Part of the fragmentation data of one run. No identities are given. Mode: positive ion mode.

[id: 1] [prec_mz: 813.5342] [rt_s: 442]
mz,intensity
112.9902,0.242
133.0868,0.532
135.0954,0.251
177.1102,0.277
221.1712,0.338
230.1504,0.225
233.1852,0.290
245.1496,0.247
251.1683,0.260
339.2840,0.273
354.2122,0.234
389.0258,0.242
415.3140,0.225
442.2901,0.255
530.3095,0.242
577.4247,0.225
629.3395,0.229
699.5159,0.364
716.5553,1.000
717.5524,0.506
718.5656,0.251
721.4940,0.433
$$$$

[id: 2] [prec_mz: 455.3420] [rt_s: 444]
mz,intensity
83.0844,0.496
89.0621,0.527
102.0701,0.520
133.0890,1.000
146.0940,0.473
159.0086,0.450
177.1083,0.488
201.1351,0.488
246.0311,0.442
265.1538,0.465
287.2113,0.434
297.2358,0.520
341.2053,0.434
351.1918,0.488
361.3224,0.814
405.2835,0.457
415.8203,0.465
421.2537,0.434
438.3188,0.729
446.8138,0.527
446.8502,0.442
447.3336,0.419
$$$$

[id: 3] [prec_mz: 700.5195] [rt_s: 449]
mz,intensity
88.0471,0.302
97.1030,0.374
133.0865,0.709
137.1317,0.324
145.0862,0.296
155.1024,0.693
175.1196,0.313
177.1122,0.318
209.1240,0.302
223.1326,0.313
227.1355,0.285
261.1327,0.374
283.2646,1.000
285.2842,0.341
349.2463,0.307
353.2065,0.313
397.2043,0.291
477.3883,0.296
571.0557,0.363
683.4924,0.894
698.9554,0.352
700.5142,0.927
$$$$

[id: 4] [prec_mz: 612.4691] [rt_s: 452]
mz,intensity
133.0862,0.531
135.1025,0.352
177.1109,0.333
199.1219,0.321
219.1215,0.370
232.1303,0.340
277.1738,0.340
279.1897,0.376
283.2617,1.000
284.2682,0.407
308.8460,0.488
317.1777,0.370
325.3083,0.407
343.2174,0.376
417.3466,0.333
476.0911,0.463
485.2591,0.525
568.4372,0.346
595.4363,0.864
601.4351,0.432
609.4423,0.346
612.4606,0.691
$$$$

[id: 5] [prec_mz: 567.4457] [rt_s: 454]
mz,intensity
89.0649,0.403
124.0839,0.496
133.0862,0.496
134.0877,0.411
163.1033,0.457
166.0924,0.411
175.0899,0.589
232.1272,0.604
265.1639,0.434
270.2051,0.481
283.2628,1.000
284.2612,0.419
284.2691,0.403
284.2790,0.550
323.2677,0.442
387.1856,0.434
393.1896,0.419
485.3923,0.488
551.3986,0.706
551.4513,0.512
565.3862,0.419
567.4379,0.814
$$$$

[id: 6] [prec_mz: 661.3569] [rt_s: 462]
mz,intensity
155.1052,0.049
161.1292,0.051
193.0482,0.044
199.1221,0.043
233.1371,0.048
239.0875,0.077
271.1441,0.046
301.9366,0.044
306.1656,0.044
309.2751,0.061
309.3111,0.052
310.2873,0.059
346.7920,0.050
466.4078,0.045
512.2922,0.049
527.3164,0.048
541.4018,0.128
557.0820,0.046
564.8980,0.050
657.0938,0.046
659.4334,0.064
661.3538,1.000
$$$$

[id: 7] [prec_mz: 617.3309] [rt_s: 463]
mz,intensity
80.0539,0.160
131.0891,0.169
133.0836,0.160
155.1050,0.117
283.1697,0.146
299.3167,0.153
315.1980,0.160
327.2472,0.106
343.3159,0.144
350.2243,0.162
463.1244,0.117
537.3805,0.133
537.4398,0.146
538.4443,0.239
572.9103,0.119
578.3905,0.126
592.2898,0.115
600.4358,0.146
608.4412,0.128
609.8936,0.108
615.4174,0.182
617.3342,1.000
$$$$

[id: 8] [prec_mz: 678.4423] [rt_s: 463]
mz,intensity
97.0972,0.210
117.0914,0.373
133.0871,0.487
145.1251,0.251
157.0894,0.269
161.0886,0.199
183.1034,0.244
195.7976,0.221
213.1304,0.199
228.1284,0.203
245.1124,0.210
255.2618,0.273
266.0255,0.281
300.2908,0.207
351.2853,0.210
419.9944,0.229
582.4821,0.302
598.4838,1.000
599.4880,0.557
600.4832,0.225
603.4207,0.244
635.0330,0.266
$$$$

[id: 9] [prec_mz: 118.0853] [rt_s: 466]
mz,intensity
91.6155,0.245
110.5878,0.173
118.0832,1.000
$$$$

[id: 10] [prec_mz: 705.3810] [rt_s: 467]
mz,intensity
111.0817,0.076
166.0615,0.082
190.1202,0.082
211.2423,0.069
239.9884,0.096
249.1435,0.070
291.1293,0.076
309.1826,0.091
407.3513,0.078
492.3188,0.068
517.3564,0.066
531.4913,0.074
567.3705,0.073
585.4332,0.107
603.4413,0.127
625.4852,0.068
673.4073,0.086
683.9617,0.073
703.3224,0.068
703.4424,0.070
703.4806,0.091
705.3831,1.000
$$$$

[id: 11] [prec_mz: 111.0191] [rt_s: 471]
mz,intensity
92.9466,0.371
99.4759,0.476
99.5097,0.294
108.5179,1.000
109.5144,0.490
$$$$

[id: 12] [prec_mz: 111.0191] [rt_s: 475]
mz,intensity
74.9375,0.270
88.0005,0.292
99.5123,1.000
100.5036,0.184
108.5183,0.676
109.5117,0.346
$$$$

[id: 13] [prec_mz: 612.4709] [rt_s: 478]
mz,intensity
89.0479,0.371
99.1154,0.300
133.0904,0.441
139.1457,0.323
186.1176,0.400
203.0257,0.353
228.1642,0.335
236.1329,0.294
249.2533,0.359
255.2341,0.300
284.1605,0.376
309.2859,0.347
311.2784,0.429
346.7616,0.329
351.1993,0.282
373.2313,0.282
395.3619,0.529
399.2075,0.353
427.3427,0.282
609.4365,0.418
609.4863,0.306
612.4627,1.000
$$$$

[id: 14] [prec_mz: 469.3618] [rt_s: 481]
mz,intensity
89.0592,0.631
125.1424,0.549
133.0910,0.559
135.1001,0.559
169.0966,0.640
187.1415,0.685
199.1161,0.613
210.1138,0.559
253.1952,0.577
265.1702,0.567
300.2218,0.577
313.3199,0.658
333.1859,0.567
349.2316,0.631
375.3460,1.000
407.3331,0.802
409.3400,0.648
450.3968,0.802
460.8508,0.729
461.3549,0.640
461.8349,0.640
463.3277,0.973
$$$$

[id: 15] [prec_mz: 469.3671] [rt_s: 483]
mz,intensity
89.0588,0.776
107.0891,0.505
123.1135,0.542
141.0870,0.598
151.0966,0.673
177.1616,0.486
221.1415,0.645
225.2578,0.580
233.1274,0.523
239.1514,0.514
258.1982,0.626
265.0858,0.505
329.1952,0.673
340.2105,0.514
342.2710,0.589
348.7113,0.514
388.2575,0.533
422.3478,0.533
453.2265,0.495
458.2852,0.505
460.8464,1.000
463.1880,0.486
$$$$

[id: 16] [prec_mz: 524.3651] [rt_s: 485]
mz,intensity
131.1049,0.218
134.0853,0.238
150.9954,0.258
183.1410,0.266
189.1183,0.210
208.1879,0.210
225.1117,0.246
230.1353,0.210
236.9340,0.194
263.1346,0.230
265.2525,0.206
279.1296,0.226
292.8312,0.214
310.2727,0.210
381.3085,0.202
397.8305,0.202
398.3422,0.230
441.3554,0.754
443.3556,0.428
521.3414,0.420
521.3754,0.234
524.3643,1.000
$$$$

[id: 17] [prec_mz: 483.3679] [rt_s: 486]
mz,intensity
125.0968,0.345
143.0966,0.305
159.0288,0.287
165.0947,0.224
165.1662,0.236
189.1188,0.328
211.1240,0.253
211.1731,0.270
227.1356,0.264
255.9897,0.293
275.2014,0.276
282.9255,0.230
335.2429,0.316
344.7695,0.236
427.3555,0.276
435.3486,0.259
436.3717,0.236
444.3371,0.305
463.4225,0.293
481.3450,0.316
481.3886,0.598
483.3728,1.000
$$$$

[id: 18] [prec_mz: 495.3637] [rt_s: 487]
mz,intensity
171.1412,0.290
177.0876,0.348
181.0031,0.497
183.2216,0.439
222.2278,0.290
228.9245,0.277
229.8880,0.342
239.1268,0.277
269.2220,0.264
321.8142,0.381
344.7175,0.284
358.9608,0.355
369.7369,0.277
381.2917,0.297
397.3309,0.361
441.3832,0.323
457.3538,0.284
472.7217,0.284
477.2666,0.387
479.3708,0.290
492.3936,0.277
495.3665,1.000
$$$$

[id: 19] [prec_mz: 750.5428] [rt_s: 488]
mz,intensity
166.0922,0.194
171.1360,0.138
175.1433,0.141
217.1921,0.120
229.1863,0.133
233.1791,0.171
269.7148,0.143
298.7411,0.171
300.8074,0.123
311.2222,0.146
338.3508,0.125
405.3076,0.141
443.0846,0.182
468.1041,0.128
477.2492,0.146
519.3114,0.148
622.2281,0.141
705.2056,0.133
745.9188,0.148
746.5742,0.248
747.5856,0.161
750.5402,1.000
$$$$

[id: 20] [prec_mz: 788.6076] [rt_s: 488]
mz,intensity
89.0612,0.227
108.0871,0.224
142.0946,0.183
155.1468,0.166
177.1107,0.230
178.1127,0.190
225.2607,0.186
249.1684,0.166
252.0573,0.234
261.1132,0.234
278.0808,0.163
287.1438,0.186
399.4694,0.197
414.3095,0.186
445.3762,0.166
539.3658,0.210
587.3204,0.183
665.2755,0.247
730.1275,0.166
771.6036,0.163
785.6106,0.241
788.6052,1.000
$$$$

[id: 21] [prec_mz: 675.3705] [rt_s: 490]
mz,intensity
163.9040,0.096
165.0921,0.132
195.1167,0.096
239.0880,0.112
287.1981,0.130
331.2619,0.107
375.2935,0.102
377.2866,0.096
414.7797,0.098
424.3648,0.086
442.3280,0.086
455.3668,0.091
469.0814,0.098
501.3361,0.088
528.0417,0.107
538.3791,0.120
596.4092,0.111
615.4192,0.118
643.4869,0.088
673.4749,0.261
673.5883,0.112
675.3721,1.000
$$$$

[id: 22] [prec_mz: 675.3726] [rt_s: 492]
mz,intensity
99.0779,0.090
161.1315,0.078
209.1701,0.088
227.1266,0.070
239.0871,0.073
325.1898,0.070
327.2544,0.110
366.1377,0.073
440.7657,0.070
529.3535,0.081
555.4421,0.138
555.5339,0.089
556.4189,0.086
571.4197,0.076
577.7501,0.086
620.4498,0.110
649.4664,0.096
672.4937,0.084
673.0157,0.100
673.4446,0.189
673.4937,0.081
675.3712,1.000
$$$$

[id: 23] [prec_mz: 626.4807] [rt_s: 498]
mz,intensity
112.1234,0.273
113.1276,0.324
164.0185,0.256
165.1100,0.278
177.1168,0.273
191.1275,0.392
205.1074,0.290
209.1528,0.318
225.0999,0.341
241.1540,0.278
279.1995,0.295
284.2512,0.278
329.2604,0.341
343.2135,0.273
345.8592,0.256
416.1411,0.256
467.1458,0.301
489.8477,0.318
560.6999,0.256
611.4458,0.267
624.4323,0.330
626.4797,1.000
$$$$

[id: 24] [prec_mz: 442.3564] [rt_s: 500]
mz,intensity
154.8870,0.174
169.1394,0.211
184.9154,0.178
196.1759,0.256
200.1496,0.219
204.0893,0.186
227.1894,0.202
231.2041,0.190
235.2052,0.178
251.1904,0.190
271.1402,0.190
297.9423,0.223
311.2959,0.219
314.8379,0.170
388.4535,0.186
398.7032,0.194
401.3432,0.190
423.2963,0.211
425.2536,0.182
427.3405,0.293
431.1814,0.219
442.3578,1.000
$$$$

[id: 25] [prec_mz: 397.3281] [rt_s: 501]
mz,intensity
132.0947,0.074
133.1019,0.053
199.1470,0.100
226.0344,0.053
230.8749,0.082
238.0983,0.087
331.7070,0.100
337.7882,0.070
351.7474,0.072
355.8156,0.059
379.2313,0.087
381.2470,0.040
395.2892,0.084
397.3262,1.000
$$$$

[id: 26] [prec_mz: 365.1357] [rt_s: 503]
mz,intensity
80.9493,0.646
82.9903,0.744
107.0892,0.585
158.9573,0.549
173.1340,1.000
216.9170,0.732
226.9469,0.317
231.1196,0.683
297.8361,0.708
297.8670,0.756
319.2875,0.476
326.9379,0.744
354.1451,0.305
363.2183,0.561
363.2600,0.402
365.1340,0.890
$$$$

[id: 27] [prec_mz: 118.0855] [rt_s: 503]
mz,intensity
117.7710,0.329
118.0847,1.000
118.2245,0.147
$$$$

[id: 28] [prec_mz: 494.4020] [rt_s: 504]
mz,intensity
113.1317,0.497
151.1101,0.317
180.1107,0.317
195.1247,0.455
227.2371,0.335
241.1475,0.263
252.7900,0.419
314.8905,0.353
328.8380,0.251
350.7745,0.323
374.2455,0.251
375.3154,0.275
424.7860,0.353
449.3764,0.270
449.4127,0.293
451.3534,0.216
451.3998,0.245
467.7941,0.275
477.3661,0.275
488.9805,0.270
492.4197,0.228
494.4018,1.000
$$$$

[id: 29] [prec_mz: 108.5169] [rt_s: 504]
mz,intensity
98.0120,0.943
99.5115,1.000
108.5153,0.943
$$$$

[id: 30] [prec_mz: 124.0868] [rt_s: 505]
mz,intensity
96.7585,0.303
99.5294,0.625
124.0845,1.000
$$$$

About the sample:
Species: Homo sapiens
Mass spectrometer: maXis
Material: skin swab, Foot
Method: C18 positive ESI, maXis Q-TOF
Time: week 9
Clinical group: healthy
Treatment: personal products resumed
Dataset: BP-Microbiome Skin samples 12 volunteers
